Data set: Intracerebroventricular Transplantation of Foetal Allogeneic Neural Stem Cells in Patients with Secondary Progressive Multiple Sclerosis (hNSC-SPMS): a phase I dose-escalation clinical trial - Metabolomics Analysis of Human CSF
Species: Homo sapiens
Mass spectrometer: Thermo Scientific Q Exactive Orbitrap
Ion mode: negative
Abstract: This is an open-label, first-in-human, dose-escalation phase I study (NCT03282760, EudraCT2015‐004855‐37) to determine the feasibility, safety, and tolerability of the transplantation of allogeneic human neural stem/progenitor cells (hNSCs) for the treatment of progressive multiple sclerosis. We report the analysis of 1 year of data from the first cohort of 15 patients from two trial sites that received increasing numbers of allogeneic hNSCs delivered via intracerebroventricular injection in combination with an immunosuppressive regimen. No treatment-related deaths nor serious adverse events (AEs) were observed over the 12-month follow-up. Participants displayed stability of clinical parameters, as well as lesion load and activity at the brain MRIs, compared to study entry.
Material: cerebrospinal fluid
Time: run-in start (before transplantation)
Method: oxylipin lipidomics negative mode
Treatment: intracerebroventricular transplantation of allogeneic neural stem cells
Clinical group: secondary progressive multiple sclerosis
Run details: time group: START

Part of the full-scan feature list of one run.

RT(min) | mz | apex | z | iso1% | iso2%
0.43 | 204.0887 | 3.9e4 | - | - | -
0.43 | 135.0665 | 3.6e4 | - | - | -
0.43 | 174.0774 | 3.0e4 | - | - | -
0.43 | 248.1152 | 2.4e4 | - | - | -
0.43 | 159.0303 | 3.1e4 | - | - | -
0.43 | 145.0398 | 2.9e4 | - | - | -
0.43 | 186.1130 | 2.7e4 | - | - | -
0.43 | 135.0383 | 2.4e4 | - | - | -
0.43 | 176.0569 | 2.4e4 | - | - | -
0.43 | 122.8929 | 2.4e4 | - | - | -
0.43 | 240.0889 | 2.3e4 | - | - | -
0.43 | 159.0556 | 2.2e4 | - | - | -
0.43 | 372.0661 | 2.1e4 | - | - | -
0.44 | 551.1481 | 2.9e4 | - | - | -
0.45 | 119.0337 | 2.2e5 | - | - | -
0.45 | 107.0350 | 1.7e5 | - | - | -
0.45 | 213.0882 | 3.4e4 | - | - | -
0.45 | 143.0349 | 2.9e4 | - | - | -
0.45 | 187.0716 | 2.2e4 | - | - | -
0.46 | 259.1201 | 3.8e4 | - | - | -
0.46 | 251.1150 | 3.4e4 | - | - | -
0.46 | 274.1314 | 2.8e4 | - | - | -
0.46 | 231.9675 | 2.6e4 | - | - | -
0.46 | 238.1197 | 2.4e4 | - | - | -
0.46 | 263.1153 | 2.3e4 | - | - | -
0.46 | 152.8941 | 2.7e4 | - | - | -
0.47 | 216.8534 | 3.1e4 | - | - | -
0.48 | 202.1080 | 2.8e4 | - | - | -
0.48 | 210.1244 | 2.6e4 | - | - | -
0.48 | 256.1204 | 2.6e4 | - | - | -
0.48 | 352.8541 | 2.4e4 | - | - | -
0.48 | 241.2170 | 2.2e4 | - | - | -
0.49 | 242.9433 | 3.0e4 | - | - | -
0.49 | 199.1083 | 2.7e4 | - | - | -
0.49 | 250.1198 | 2.4e4 | - | - | -
0.50 | 255.1352 | 3.5e4 | - | - | -
0.50 | 232.1201 | 2.9e4 | - | - | -
0.50 | 136.8935 | 2.7e4 | - | - | -
0.50 | 139.0866 | 2.2e4 | - | - | -
0.50 | 146.0813 | 3.6e4 | - | - | -
0.50 | 309.8567 | 3.6e4 | - | - | -
0.50 | 219.1248 | 3.0e4 | - | - | -
0.50 | 278.8535 | 2.7e4 | - | - | -
0.50 | 140.0581 | 2.5e4 | - | - | -
0.51 | 225.1242 | 2.7e4 | - | - | -
0.51 | 184.0972 | 2.6e4 | - | - | -
0.51 | 222.1245 | 3.7e4 | - | - | -
0.52 | 231.1249 | 3.1e4 | - | - | -
0.53 | 146.9695 | 6.0e4 | - | - | -
0.53 | 305.9276 | 4.1e4 | - | - | -
0.53 | 195.1133 | 3.8e4 | - | - | -
0.53 | 247.0310 | 3.3e4 | - | - | -
0.53 | 290.9346 | 5.1e4 | - | - | -
0.53 | 670.0293 | 4.1e4 | - | - | -
0.54 | 276.9141 | 2.7e5 | 1 | 15 | -
0.54 | 232.9233 | 1.2e5 | - | - | -
0.54 | 302.9297 | 9.8e4 | - | - | -
0.54 | 139.9829 | 7.5e4 | - | - | -
0.54 | 235.9217 | 5.6e4 | - | - | -
0.54 | 330.9756 | 4.9e4 | - | - | -
0.54 | 308.8865 | 4.9e4 | - | - | -
0.54 | 229.0203 | 3.4e4 | - | - | -
0.55 | 171.0142 | 3.2e5 | 1 | 14 | 16
0.55 | 131.9834 | 2.6e5 | - | - | -
0.55 | 217.0201 | 1.3e5 | - | - | -
0.55 | 155.9780 | 1.0e5 | - | - | -
0.55 | 269.9596 | 8.6e4 | - | - | -
0.55 | 126.9876 | 8.4e4 | - | - | -
0.55 | 266.8854 | 6.7e4 | - | - | -
0.55 | 248.9190 | 6.7e4 | - | - | -
0.55 | 361.8919 | 6.6e4 | - | - | -
0.55 | 236.9324 | 6.0e4 | - | - | -
0.55 | 260.9185 | 6.0e4 | - | - | -
0.55 | 344.8885 | 5.1e4 | - | - | -
0.55 | 247.9112 | 4.9e4 | - | - | -
0.55 | 296.8772 | 4.6e4 | - | - | -
0.55 | 243.0360 | 4.5e4 | - | - | -
0.55 | 516.8974 | 4.0e4 | - | - | -
0.55 | 218.9664 | 3.9e4 | - | - | -
0.55 | 331.0012 | 3.9e4 | - | - | -
0.55 | 257.9776 | 3.8e4 | - | - | -
0.55 | 289.9232 | 3.0e4 | - | - | -
0.55 | 284.9955 | 2.6e5 | 1 | 24 | 30
0.55 | 164.9341 | 2.0e5 | - | - | -
0.55 | 418.8895 | 1.8e5 | 1 | 38 | 54
0.55 | 384.9604 | 1.6e5 | - | - | -
0.55 | 402.9170 | 1.4e5 | 1 | 27 | 34
0.55 | 255.9801 | 1.2e5 | - | - | -
0.55 | 234.9350 | 1.1e5 | - | - | -
0.55 | 294.8802 | 1.1e5 | - | - | -
0.55 | 216.9688 | 1.0e5 | - | - | -
0.55 | 474.9229 | 1.0e5 | 1 | 41 | -
0.55 | 458.8692 | 9.6e4 | - | - | -
0.55 | 164.9436 | 9.4e4 | - | - | -
0.55 | 256.9641 | 8.4e4 | - | - | -
0.55 | 231.9161 | 8.2e4 | - | - | -
0.55 | 385.9618 | 7.0e4 | - | - | -
0.55 | 426.9191 | 7.0e4 | - | - | -
0.55 | 253.9645 | 6.4e4 | - | - | -
0.55 | 390.9166 | 6.3e4 | - | - | -
0.55 | 459.8710 | 6.1e4 | - | - | -
0.55 | 316.9853 | 5.9e4 | - | - | -
0.55 | 297.8784 | 5.8e4 | - | - | -
0.55 | 378.9076 | 5.2e4 | - | - | -
0.55 | 154.9827 | 5.2e4 | - | - | -
0.55 | 460.8676 | 4.9e4 | - | - | -
0.55 | 230.9087 | 4.6e4 | - | - | -
0.55 | 179.1012 | 4.6e4 | - | - | -
0.55 | 532.8700 | 4.5e4 | - | - | -
0.55 | 310.9861 | 4.3e4 | - | - | -
0.55 | 598.0075 | 4.3e4 | - | - | -
0.55 | 416.9102 | 4.0e4 | - | - | -
0.55 | 220.9237 | 3.8e4 | - | - | -
0.55 | 313.9222 | 3.7e4 | - | - | -
0.55 | 168.9984 | 3.5e4 | - | - | -
0.55 | 597.0108 | 3.4e4 | - | - | -
0.55 | 273.9109 | 3.3e4 | - | - | -
0.55 | 330.9497 | 3.3e4 | - | - | -
0.55 | 182.8961 | 2.9e4 | - | - | -
0.56 | 114.9873 | 2.6e5 | 1 | 15 | 17
0.56 | 322.9416 | 2.6e5 | 1 | 29 | 29
0.56 | 500.9203 | 2.1e5 | 1 | 48 | 56
0.56 | 203.0043 | 2.0e5 | - | - | -
0.56 | 307.9072 | 1.9e5 | - | - | -
0.56 | 358.9448 | 1.8e5 | - | - | -
0.56 | 129.0033 | 1.6e5 | - | - | -
0.56 | 120.9536 | 1.6e5 | - | - | -
0.56 | 389.8868 | 1.5e5 | 1 | 23 | 32
0.56 | 472.9251 | 1.4e5 | - | - | -
0.56 | 136.9390 | 1.4e5 | - | - | -
0.56 | 278.9152 | 1.3e5 | - | - | -
0.56 | 276.9542 | 1.2e5 | - | - | -
0.56 | 421.8882 | 1.1e5 | - | - | -
0.56 | 289.9494 | 1.0e5 | - | - | -
0.56 | 278.9249 | 8.8e4 | - | - | -
0.56 | 208.9606 | 8.5e4 | - | - | -
0.56 | 184.9028 | 8.2e4 | - | - | -
0.56 | 473.9260 | 8.2e4 | - | - | -
0.56 | 529.0911 | 7.8e4 | 1 | 54 | -
0.56 | 294.9465 | 7.6e4 | - | - | -
0.56 | 263.9176 | 7.6e4 | - | - | -
0.56 | 398.9757 | 7.2e4 | - | - | -
0.56 | 314.9699 | 7.2e4 | - | - | -
0.56 | 360.9418 | 7.2e4 | - | - | -
0.56 | 376.9106 | 6.9e4 | - | - | -
0.56 | 279.9119 | 6.3e4 | - | - | -
0.56 | 102.9874 | 6.3e4 | - | - | -
0.56 | 422.8869 | 5.9e4 | - | - | -
0.56 | 369.9605 | 5.9e4 | - | - | -
0.56 | 142.9826 | 5.7e4 | - | - | -
0.56 | 498.9405 | 5.7e4 | - | - | -
0.56 | 122.9509 | 5.1e4 | - | - | -
0.56 | 265.8774 | 5.0e4 | - | - | -
0.56 | 308.9053 | 5.0e4 | - | - | -
0.56 | 461.8677 | 4.9e4 | - | - | -
0.56 | 280.9126 | 4.7e4 | - | - | -
0.56 | 483.1941 | 4.6e4 | - | - | -
0.56 | 369.2136 | 4.4e4 | - | - | -
0.56 | 197.0049 | 3.8e4 | - | - | -
0.56 | 216.9950 | 3.8e4 | - | - | -
0.56 | 534.8691 | 3.6e4 | - | - | -
0.56 | 401.9503 | 3.6e4 | - | - | -
0.56 | 302.9143 | 3.5e4 | - | - | -
0.56 | 381.0537 | 3.4e4 | - | - | -
0.56 | 291.9468 | 3.3e4 | - | - | -
0.56 | 134.8639 | 3.2e4 | - | - | -
0.56 | 217.9695 | 3.1e4 | - | - | -
0.56 | 126.8799 | 3.1e4 | - | - | -
0.56 | 172.9934 | 2.9e4 | - | - | -
0.56 | 309.9049 | 2.9e4 | - | - | -
0.56 | 359.9452 | 7.7e4 | - | - | -
0.56 | 243.9799 | 6.1e4 | - | - | -
0.56 | 175.9680 | 5.8e4 | - | - | -
0.56 | 200.9887 | 5.6e4 | - | - | -
0.56 | 390.9338 | 5.6e4 | - | - | -
0.56 | 266.9250 | 4.9e4 | - | - | -
0.56 | 230.1510 | 4.5e4 | - | - | -
0.56 | 236.1403 | 4.2e4 | - | - | -
0.56 | 258.9791 | 3.1e4 | - | - | -
0.56 | 300.0056 | 2.9e4 | - | - | -
0.56 | 287.9699 | 2.7e4 | - | - | -
0.57 | 426.9320 | 1.2e5 | - | - | -
0.57 | 380.9267 | 1.2e5 | - | - | -
0.57 | 412.8763 | 9.4e4 | - | - | -
0.57 | 457.8744 | 6.9e4 | - | - | -
0.57 | 428.9297 | 6.4e4 | - | - | -
0.57 | 239.1147 | 6.3e4 | - | - | -
0.57 | 540.9142 | 5.6e4 | - | - | -
0.57 | 452.9479 | 5.3e4 | - | - | -
0.57 | 381.9278 | 4.9e4 | - | - | -
0.57 | 455.9288 | 3.7e4 | - | - | -
0.57 | 415.8752 | 3.5e4 | - | - | -
0.57 | 343.8937 | 9.0e4 | - | - | -
0.57 | 232.9316 | 7.0e4 | - | - | -
0.57 | 606.0385 | 6.3e4 | - | - | -
0.58 | 411.8810 | 1.7e5 | - | - | -
0.58 | 380.9390 | 1.7e5 | - | - | -
0.58 | 284.9247 | 1.6e5 | - | - | -
0.58 | 292.9745 | 1.5e5 | - | - | -
0.58 | 440.8836 | 1.2e5 | - | - | -
